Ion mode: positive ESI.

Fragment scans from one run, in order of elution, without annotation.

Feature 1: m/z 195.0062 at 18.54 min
84.961	21
104.952	23
106.993	15
107.051	15
108.053	22
121.025	17
130.981	13
135.043	100
135.063	15
138.066	52
142.078	8
142.968	11
143.976	18
144.162	8
154.960	13
164.949	19
169.983	18
172.990	15
193.114	12

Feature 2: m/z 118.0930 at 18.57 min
77.040	59
97.046	24
102.956	57
105.038	51
106.939	41
111.959	27
111.984	100
112.976	55
113.960	65
115.946	69

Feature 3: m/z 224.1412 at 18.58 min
89.089	9
91.055	43
93.069	85
93.102	11
116.047	5
119.044	5
121.066	41
122.095	11
125.005	9
132.983	9
136.954	4
149.020	16
152.964	10
155.959	9
163.202	8
165.056	100
165.170	7
166.060	7
169.891	10
179.020	13
181.063	8
182.192	4
186.936	8
197.827	7
198.124	8
200.018	8
202.969	8
203.884	12
207.033	11

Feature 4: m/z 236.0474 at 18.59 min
89.961	15
97.014	12
102.948	14
114.935	13
114.981	16
118.942	21
121.042	13
132.995	14
134.987	12
135.967	14
137.042	15
147.021	13
148.992	12
153.017	16
153.975	13
154.962	15
158.967	18
158.977	11
161.984	16
162.968	29
163.907	12
164.987	15
165.058	15
175.022	14
176.983	100
177.014	10
177.989	12
178.985	9
188.005	13
192.022	14
193.027	68
193.247	12
194.999	12
207.042	14
216.910	11
230.990	12

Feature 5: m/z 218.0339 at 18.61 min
90.944	7
99.926	7
100.968	7
102.947	10
108.959	7
114.984	7
118.942	11
118.982	12
123.015	6
125.964	9
130.980	14
132.993	33
133.998	6
134.960	6
135.943	6
136.954	12
141.957	8
148.990	36
153.956	10
154.961	7
157.025	6
157.102	6
158.967	11
158.978	17
158.990	6
162.967	12
164.980	11
165.020	6
174.988	19
176.984	100
177.010	9
177.220	8
178.989	7
181.989	7
194.991	23
199.998	16

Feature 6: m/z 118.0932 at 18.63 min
71.929	68
83.928	49
83.939	41
105.037	100
114.052	51

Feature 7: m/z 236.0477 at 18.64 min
91.053	10
97.016	11
106.991	12
106.999	16
116.952	14
125.002	74
135.949	37
135.969	20
136.952	39
147.968	13
150.025	15
151.987	15
152.996	12
153.958	26
155.016	16
158.119	11
158.161	9
158.975	14
161.988	9
162.000	12
162.964	10
164.985	11
167.052	10
167.981	13
173.988	10
175.024	30
175.038	13
176.985	100
177.006	13
178.991	11
194.993	52
196.930	10
207.079	12
219.030	10
219.955	10
224.916	16

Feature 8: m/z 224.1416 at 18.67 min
90.906	6
91.055	31
92.061	10
93.070	52
93.084	27
103.052	45
103.898	5
118.912	6
119.048	15
121.065	65
122.070	10
125.001	7
127.069	6
133.030	16
135.047	10
137.979	12
146.975	11
149.021	11
155.961	5
158.909	11
159.962	10
165.055	100
165.910	6
171.985	11
176.983	16
189.981	6
216.926	11

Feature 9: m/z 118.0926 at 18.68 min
89.938	84
95.018	70
99.949	100
103.026	76
108.040	84
113.960	62
114.045	86

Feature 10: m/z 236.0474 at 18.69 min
78.996	7
90.903	8
90.949	26
97.007	9
100.971	11
114.981	6
116.996	9
117.955	12
118.941	22
120.052	12
125.001	19
131.931	8
132.993	10
135.967	12
135.977	8
136.952	9
147.025	11
148.992	10
152.993	12
153.964	9
153.981	8
158.971	11
166.995	8
174.989	10
175.028	7
175.038	10
175.977	10
176.983	100
181.000	7
190.957	10
193.031	7
194.993	8
196.010	7
202.995	8
219.048	6
222.049	7

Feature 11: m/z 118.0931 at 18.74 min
80.083	29
84.544	23
90.502	100
97.689	58
109.960	94

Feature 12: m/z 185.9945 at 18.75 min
72.939	16
84.937	27
86.955	21
89.036	18
111.979	9
113.964	29
114.956	27
116.951	18
116.974	14
117.050	18
117.960	19
118.967	42
119.975	27
120.961	18
126.953	26
131.976	18
132.968	29
133.013	7
135.061	24
135.945	24
141.959	16
145.036	23
146.971	28
148.964	100
148.986	23
150.979	18
159.970	15
160.973	7
161.010	12
174.033	21
176.937	6
176.996	28

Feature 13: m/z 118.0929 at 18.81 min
87.003	100
101.925	29

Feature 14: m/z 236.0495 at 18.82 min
88.065	7
100.988	19
106.985	16
113.962	10
125.005	68
128.962	16
130.979	16
133.002	19
134.987	14
135.945	30
135.969	25
136.950	18
144.907	14
144.956	23
148.990	14
152.995	42
153.958	12
158.976	42
161.986	13
162.970	11
165.991	17
167.016	13
170.916	12
171.091	7
175.017	46
176.986	100
177.988	22
178.019	10
178.901	10
179.005	14
179.102	7
182.023	16
193.032	48
197.012	8
197.937	15
225.884	14

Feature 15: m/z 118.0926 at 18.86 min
83.081	21
86.005	79
90.948	62
99.948	100
113.965	95

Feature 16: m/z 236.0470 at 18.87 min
105.002	18
106.991	20
117.960	17
118.944	15
125.001	100
125.011	33
136.954	15
139.072	15
144.957	13
148.990	17
152.996	17
153.957	24
156.972	16
158.973	45
161.132	16
162.970	17
167.048	12
168.029	16
172.003	16
172.928	17
174.997	12
175.042	31
175.082	12
176.015	20
176.982	78
179.016	16
189.211	17
193.030	35
193.042	16
193.996	16
194.028	26
194.995	66
208.122	14
209.993	16
212.976	13
232.977	13

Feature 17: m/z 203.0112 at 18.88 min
72.944	28
84.968	21
88.933	46
113.964	48
113.975	21
114.969	52
118.948	33
119.026	22
125.960	31
130.839	29
130.964	22
132.982	38
132.997	38
133.009	19
134.999	20
136.951	38
136.964	25
146.975	23
148.990	35
149.957	21
149.989	22
150.979	22
151.079	27
154.966	27
154.991	20
158.955	25
159.969	100
160.984	25
163.964	24
164.946	18
174.989	25
176.981	27
177.977	21
178.003	23
179.969	20
188.047	19

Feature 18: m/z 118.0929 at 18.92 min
91.056	100
105.037	67
112.969	69

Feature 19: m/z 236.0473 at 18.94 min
90.950	30
113.059	19
117.958	14
118.936	13
118.979	14
121.007	17
125.002	98
128.950	15
134.869	13
135.008	13
135.942	34
135.968	13
136.952	29
137.036	15
144.958	20
148.036	14
148.977	13
149.055	18
151.959	14
152.997	35
153.956	33
158.975	22
161.984	16
167.048	16
171.021	16
174.991	16
175.016	49
176.980	100
183.959	14
190.991	18
192.974	13
193.028	38
193.065	13
194.996	43
195.019	16
230.976	15

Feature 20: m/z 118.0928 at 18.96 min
72.948	62
87.915	32
96.006	100
98.062	68
104.972	43

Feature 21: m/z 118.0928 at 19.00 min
72.936	62
90.947	84
98.012	100
102.092	84
105.008	44
114.041	22

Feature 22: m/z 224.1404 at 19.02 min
80.060	17
91.053	62
91.075	16
92.057	11
93.070	100
93.080	15
94.069	15
95.047	16
100.928	13
103.055	17
121.063	92
121.074	14
122.070	11
132.956	12
135.052	19
135.951	15
137.049	11
149.033	15
150.015	11
152.977	15
153.019	18
165.057	69
165.069	18
166.057	25
167.058	15
168.140	22
169.034	12
173.036	14
177.071	13
178.117	20
179.001	13
179.073	20
186.929	15
212.918	11
213.868	11
222.108	10

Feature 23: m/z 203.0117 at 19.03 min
84.959	28
90.948	17
103.948	17
106.947	11
113.964	14
115.060	11
116.966	19
118.941	13
118.969	17
120.956	10
122.060	17
130.993	18
131.972	24
132.972	18
132.988	16
133.945	14
133.971	13
134.978	26
136.955	100
137.093	19
138.969	17
143.028	14
148.932	11
148.974	26
148.986	31
150.992	15
151.959	18
160.090	17
161.906	10
165.036	19
165.152	14
171.945	13
173.986	17
177.977	17
178.981	15
180.979	16

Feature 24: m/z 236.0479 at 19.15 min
90.903	13
90.952	13
104.961	19
106.068	13
106.993	76
114.982	28
117.956	15
118.943	14
123.080	11
125.003	100
133.067	14
135.938	12
145.169	18
146.061	14
152.997	72
154.962	18
155.984	11
158.971	16
159.000	19
167.975	14
175.022	12
176.967	14
176.984	60
176.995	52
186.944	14
187.921	15
191.090	14
193.031	73
193.955	14
194.993	51
196.003	16
200.001	14
200.996	16
202.995	15
209.117	15
216.971	15

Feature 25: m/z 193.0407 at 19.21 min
84.975	15
98.063	4
105.057	18
107.050	75
120.916	7
135.044	100
138.065	35
164.975	16
166.951	22
188.938	13

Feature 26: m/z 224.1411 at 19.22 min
77.036	16
79.053	30
79.062	26
91.051	55
93.070	100
95.053	28
95.083	13
104.055	14
119.051	13
121.066	48
122.102	4
134.976	8
143.921	14
144.002	14
144.990	14
149.961	15
153.983	14
154.038	12
157.974	9
163.036	10
165.056	83
165.079	12
166.070	12
176.985	13
178.122	7

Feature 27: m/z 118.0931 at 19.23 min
83.110	30
89.047	97
90.944	100
114.001	30

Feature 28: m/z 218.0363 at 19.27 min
88.953	7
89.059	7
102.024	8
102.946	10
107.950	8
113.970	9
114.986	8
118.942	22
118.983	8
130.976	9
132.994	54
135.947	10
136.953	39
136.975	8
141.074	7
141.970	7
145.967	8
146.962	8
148.993	14
150.969	8
151.007	7
153.954	31
154.966	8
158.973	44
159.966	9
161.994	8
162.970	23
175.991	7
176.981	100
177.980	27
178.998	17
180.981	18
189.005	7
194.997	30
195.025	8
199.997	7

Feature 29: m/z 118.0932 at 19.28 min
88.936	82
95.019	92
105.048	100
108.040	85
111.969	62
112.125	23
115.051	67

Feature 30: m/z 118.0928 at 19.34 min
88.037	41
88.930	24
105.037	100
111.997	97
113.965	68

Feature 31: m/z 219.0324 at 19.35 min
87.933	12
88.968	22
90.947	38
100.966	24
100.977	13
106.983	11
109.101	13
114.989	11
115.956	13
118.943	32
118.976	18
125.962	14
129.977	15
130.986	31
131.975	20
132.996	40
135.950	25
136.953	44
148.989	77
149.016	12
150.964	17
153.956	24
154.963	26
156.016	13
158.975	18
159.972	13
160.973	21
176.984	100
177.991	20
179.007	14
181.014	15
185.978	15
190.965	14
194.041	15
194.996	16
195.023	12

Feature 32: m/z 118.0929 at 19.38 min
72.881	34
88.096	34
88.958	56
103.024	100

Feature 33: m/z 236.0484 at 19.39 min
90.955	14
95.080	14
97.007	28
106.947	14
106.994	17
125.003	86
125.012	35
125.958	13
134.958	18
134.985	16
134.994	19
135.008	14
135.958	14
136.952	12
141.003	16
151.957	16
152.996	18
153.010	31
153.955	66
162.968	13
165.028	28
165.035	29
167.012	14
175.016	100
176.984	79
177.024	16
178.977	18
178.989	17
179.893	12
184.085	14
188.923	18
190.955	13
193.029	92
194.993	18
234.058	14
234.229	13

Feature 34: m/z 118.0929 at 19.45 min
84.043	61
86.038	45
105.040	100
113.977	68

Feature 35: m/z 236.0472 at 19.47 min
78.997	37
82.958	19
86.952	17
90.903	17
100.968	21
106.991	61
107.948	22
116.977	18
117.943	21
125.005	84
130.978	27
132.995	23
133.007	21
134.988	20
135.968	20
137.038	19
148.979	20
153.945	26
153.954	23
158.973	32
160.963	18
160.990	24
161.006	21
172.956	18
174.995	20
175.015	100
176.991	66
178.997	18
179.016	22
179.984	24
185.987	18
187.153	20
191.039	23
193.031	75
200.016	18
204.009	20

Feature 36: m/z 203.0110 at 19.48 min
84.959	29
86.059	23
88.968	18
100.969	25
105.945	16
108.860	20
113.964	100
118.941	21
118.949	22
125.982	23
128.986	24
130.981	55
131.964	22
131.975	43
132.974	26
132.997	27
133.117	13
136.951	70
137.968	11
138.113	9
144.959	29
146.932	17
148.965	29
149.025	25
150.973	25
151.983	18
154.964	14
162.970	20
167.983	22
173.986	22
176.973	22
177.983	18
179.048	23
183.059	11
190.972	24
191.088	11

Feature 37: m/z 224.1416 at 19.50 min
77.038	26
79.053	22
90.045	9
91.054	57
92.065	11
93.073	36
95.049	11
105.043	13
106.990	11
118.041	7
118.948	12
119.046	11
119.063	13
121.063	100
122.068	24
127.022	13
134.987	11
136.047	5
144.964	8
150.027	7
161.986	5
164.111	11
165.056	78
165.946	6
167.959	9
168.989	5
181.123	13
185.030	8
196.973	14
206.122	7
206.929	9
222.097	10

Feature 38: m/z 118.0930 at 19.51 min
72.096	16
91.044	24
105.035	100
113.944	34

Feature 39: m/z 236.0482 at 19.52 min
97.005	23
106.993	33
114.981	20
124.998	38
125.022	29
132.995	25
133.971	16
135.945	16
136.952	22
137.038	22
139.018	26
146.030	25
147.981	18
152.996	17
153.010	20
153.806	15
159.968	20
164.031	15
165.983	22
166.947	22
174.916	12
175.017	72
176.985	100
177.981	22
179.102	19
183.963	16
186.929	22
191.008	18
193.028	95
193.056	19
194.993	45
219.202	22
219.878	24
220.180	21
226.898	31
229.868	15

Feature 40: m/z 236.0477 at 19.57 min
76.927	11
89.961	19
97.016	13
97.103	12
99.041	13
104.986	14
105.077	13
106.992	53
113.964	16
114.981	10
117.960	22
125.003	100
130.007	13
134.972	9
134.983	17
137.952	11
144.963	9
150.964	17
151.028	9
152.997	28
154.960	12
156.010	12
162.967	23
164.985	11
171.001	15
174.971	11
175.020	11
176.985	64
177.983	12
178.056	16
180.975	16
193.029	68
193.996	11
196.003	13
204.985	12
224.939	9
